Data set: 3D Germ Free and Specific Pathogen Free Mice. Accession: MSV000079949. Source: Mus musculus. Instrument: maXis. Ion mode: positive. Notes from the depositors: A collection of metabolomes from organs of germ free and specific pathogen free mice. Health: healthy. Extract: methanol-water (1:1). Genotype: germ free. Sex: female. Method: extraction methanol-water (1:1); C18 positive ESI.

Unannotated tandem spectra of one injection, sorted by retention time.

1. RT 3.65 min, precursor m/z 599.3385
86.104	21
110.076	20
129.104	18
141.107	48
169.101	100
169.126	18
170.105	20
173.094	19
199.180	19
200.142	18
201.125	38
203.137	19
217.136	22
227.178	17
229.121	43
282.183	26
282.214	25
326.170	36
351.199	17
371.228	34
372.232	19
397.208	31

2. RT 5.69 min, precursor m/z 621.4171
86.053	11
110.076	12
126.958	11
136.084	13
140.074	11
148.092	11
157.135	13
199.017	12
221.005	12
221.133	11
232.184	15
260.967	12
301.216	11
305.173	12
368.960	11
371.216	13
388.882	13
446.328	11
524.802	13
527.200	12
604.310	12
621.417	100

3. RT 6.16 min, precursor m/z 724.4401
95.093	9
136.079	7
265.167	8
286.180	8
290.158	7
307.140	7
350.137	16
356.924	8
395.988	9
413.023	8
437.192	100
438.194	29
438.270	9
439.200	8
499.133	10
563.296	8
574.166	10
581.310	8
591.258	8
611.267	7
645.002	10
679.006	8

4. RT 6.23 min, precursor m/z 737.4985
104.113	14
133.103	12
136.089	13
175.137	12
221.075	11
246.127	15
249.099	11
252.082	11
291.078	11
367.172	10
377.018	14
391.191	16
437.194	21
447.985	14
448.229	11
563.299	12
585.966	10
663.646	13
684.308	10
712.226	16
720.984	12
737.503	100

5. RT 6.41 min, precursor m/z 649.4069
87.053	24
99.049	24
101.001	17
135.098	18
166.079	18
197.134	16
205.191	21
241.153	18
257.213	17
261.223	17
314.056	23
352.044	18
358.142	16
359.079	16
371.169	17
384.382	21
437.193	16
516.311	16
542.068	21
551.233	18
603.388	17
649.412	100

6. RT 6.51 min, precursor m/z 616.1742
84.051	7
121.104	8
283.266	10
312.129	7
320.219	9
366.809	8
430.174	7
435.168	8
488.050	7
527.213	7
554.070	8
555.162	10
557.162	47
558.165	18
559.164	8
564.539	9
577.254	8
593.369	7
596.822	7
612.542	9
614.174	16
616.173	100

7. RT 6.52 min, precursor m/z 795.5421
95.061	13
117.099	16
130.066	14
188.010	12
233.185	14
246.997	11
307.106	11
317.157	13
320.066	13
334.911	11
336.962	12
361.109	11
395.230	11
402.192	11
412.378	13
484.280	11
566.880	15
595.817	13
619.098	14
682.898	12
752.933	11
795.542	100

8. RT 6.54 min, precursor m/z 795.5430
116.050	12
157.127	10
164.934	11
187.112	13
189.089	11
240.025	18
247.170	13
295.131	11
337.277	13
419.172	12
437.220	19
461.652	10
537.382	17
542.328	13
585.398	11
592.320	11
592.484	11
621.168	11
630.083	11
661.102	12
788.387	12
795.545	100

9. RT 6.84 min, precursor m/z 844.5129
104.117	46
117.100	10
123.045	10
157.120	10
233.176	10
237.120	8
314.279	10
352.295	8
406.478	12
415.164	8
459.249	36
471.717	9
475.208	9
479.238	8
515.798	10
518.321	100
519.321	46
520.330	18
532.055	9
537.404	8
584.365	8
597.367	10

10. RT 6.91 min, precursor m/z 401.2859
60.901	14
93.039	15
125.113	16
139.078	15
158.118	15
164.041	14
191.130	17
205.101	20
211.171	18
224.105	17
227.145	18
228.982	19
230.165	15
252.716	15
275.152	15
289.178	18
296.297	39
297.252	17
297.295	15
357.139	17
381.307	15
401.290	100

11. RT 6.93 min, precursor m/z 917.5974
59.020	5
125.930	6
191.865	6
266.254	6
339.290	39
340.297	9
419.251	12
420.264	6
420.280	8
436.825	5
438.296	45
438.402	6
439.295	15
461.268	6
462.300	13
463.297	10
480.307	100
481.310	21
482.260	20
482.319	10
482.359	8
483.351	6

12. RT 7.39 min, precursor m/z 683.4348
58.005	8
100.087	9
106.053	8
121.043	8
137.104	9
139.085	9
164.924	9
191.142	11
200.110	10
228.955	12
252.094	10
253.140	8
263.130	10
336.271	8
468.227	8
505.337	10
509.170	8
509.425	9
526.291	10
649.440	8
678.484	13
683.435	100

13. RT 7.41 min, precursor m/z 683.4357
138.055	12
171.065	12
197.110	14
213.957	11
247.213	10
263.071	12
269.174	10
271.062	10
292.240	14
319.235	11
331.175	10
341.316	14
445.270	13
482.315	11
499.242	10
517.171	11
521.324	12
547.763	12
557.163	11
603.201	14
681.398	11
683.433	100

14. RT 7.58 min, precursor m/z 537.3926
78.091	10
105.040	8
109.106	11
135.124	8
179.065	7
196.111	13
235.058	8
249.770	8
292.228	11
297.128	10
319.224	8
322.243	8
342.197	10
387.170	9
399.279	8
407.271	8
448.097	7
469.319	8
469.866	8
483.585	11
498.313	8
537.391	100

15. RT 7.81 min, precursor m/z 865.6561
158.969	6
218.181	6
292.966	6
330.275	7
347.247	7
349.301	7
350.266	14
351.268	9
352.268	9
355.274	5
366.147	6
407.247	5
536.257	5
536.778	6
536.879	7
537.393	100
538.393	33
539.392	14
540.388	8
625.346	6
750.802	7
770.400	6

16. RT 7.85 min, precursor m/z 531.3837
89.012	19
115.025	28
143.021	37
155.014	17
164.937	28
187.003	16
252.959	16
256.093	20
263.132	16
279.126	17
287.096	15
305.121	14
314.991	16
329.212	16
385.179	16
415.399	21
422.286	16
447.290	14
470.358	15
483.284	17
501.131	16
531.386	100

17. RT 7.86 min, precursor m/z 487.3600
146.057	11
188.079	5
197.079	8
205.123	6
236.053	8
291.098	8
303.086	10
307.256	6
308.156	6
318.039	6
321.231	6
329.196	9
343.187	5
351.259	10
368.353	6
384.309	9
402.252	6
407.994	5
419.175	7
425.959	6
429.296	7
487.358	100

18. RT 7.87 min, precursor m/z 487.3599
151.158	8
161.023	9
167.098	6
170.084	8
218.123	6
238.150	8
251.041	9
298.274	6
301.862	6
316.195	7
337.277	8
371.162	6
383.289	8
405.124	6
407.251	7
413.343	9
413.436	6
416.003	9
427.210	7
431.255	6
485.361	8
487.360	100

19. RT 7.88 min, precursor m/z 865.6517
350.264	11
351.256	7
537.393	100
538.262	4
538.397	38
538.475	4
539.394	14
607.549	4

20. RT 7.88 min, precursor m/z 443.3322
118.087	10
121.069	10
136.080	6
144.104	6
166.097	11
168.930	7
175.034	10
190.142	9
223.142	8
276.062	9
309.154	10
311.188	8
317.196	9
334.123	6
344.130	10
397.221	9
405.164	8
411.188	7
435.198	8
441.211	10
441.277	6
443.336	100

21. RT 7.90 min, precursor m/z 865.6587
142.939	5
184.087	7
186.080	5
208.009	5
280.173	4
328.972	4
335.221	5
349.232	6
349.265	9
350.266	20
351.270	7
353.157	5
393.328	5
425.268	9
427.162	4
537.394	100
538.399	39
538.511	6
539.115	5
539.205	4
539.395	17
810.594	5

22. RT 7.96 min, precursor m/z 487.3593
82.954	11
101.071	13
107.056	9
125.071	9
132.107	10
137.097	13
145.168	9
164.935	11
207.061	9
227.076	12
231.180	9
287.059	11
311.301	9
314.138	10
321.149	9
371.159	9
384.173	11
420.175	10
445.254	9
447.282	9
472.253	9
487.360	100

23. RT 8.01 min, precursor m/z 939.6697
213.126	12
217.049	13
225.882	15
252.125	17
278.131	13
310.782	14
337.276	12
355.848	12
377.268	42
402.271	19
408.751	14
425.266	39
426.277	22
472.144	17
494.182	12
537.188	13
537.317	17
537.394	100
538.396	38
539.394	23
589.154	14
657.381	13

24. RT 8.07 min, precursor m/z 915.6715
401.266	13
402.270	7
514.183	4
537.393	100
538.395	43
539.407	8
540.393	7
559.284	5

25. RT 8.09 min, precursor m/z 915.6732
181.090	9
205.098	10
337.269	10
377.269	21
383.243	11
384.252	8
384.743	9
386.255	15
401.270	13
402.271	14
403.307	9
450.990	8
474.195	8
534.153	8
537.394	100
538.398	45
538.503	8
539.398	13
559.285	16
560.291	11
561.292	12
564.924	10

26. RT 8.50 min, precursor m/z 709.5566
351.249	5
353.266	100
354.270	22
355.269	5
379.281	78
380.284	17
381.286	8

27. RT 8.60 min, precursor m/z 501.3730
142.944	18
144.132	12
168.080	13
179.102	11
184.072	15
201.165	11
250.172	13
265.203	12
281.105	12
311.227	11
314.253	13
315.223	11
343.209	14
375.190	12
413.258	10
417.089	13
459.236	10
460.195	11
489.289	11
499.277	10
499.530	10
501.378	100

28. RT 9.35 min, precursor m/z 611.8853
86.110	32
87.052	100
89.060	30
111.085	32
133.094	32
146.093	38
153.166	32
199.174	31
200.121	31
242.024	34
279.183	31
297.094	32
357.203	35
360.868	36
371.158	34
425.413	33
482.306	33
515.323	38
523.582	31
559.352	35
565.423	40
611.888	84

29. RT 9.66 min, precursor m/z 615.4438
87.048	15
111.052	19
117.093	18
156.983	21
162.912	17
169.965	20
208.910	18
235.086	14
278.118	15
282.815	22
289.186	15
306.216	17
348.088	18
350.016	17
353.356	15
417.006	16
421.222	14
531.349	15
592.195	15
611.393	15
613.412	19
615.441	100

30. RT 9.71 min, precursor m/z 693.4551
87.055	12
149.097	12
184.074	10
191.139	12
227.121	15
235.205	11
239.126	11
341.157	11
349.227	10
416.234	10
437.202	13
440.255	11
449.348	11
484.362	14
505.343	24
506.348	16
509.370	10
566.289	14
619.024	11
633.810	13
691.481	13
693.458	100
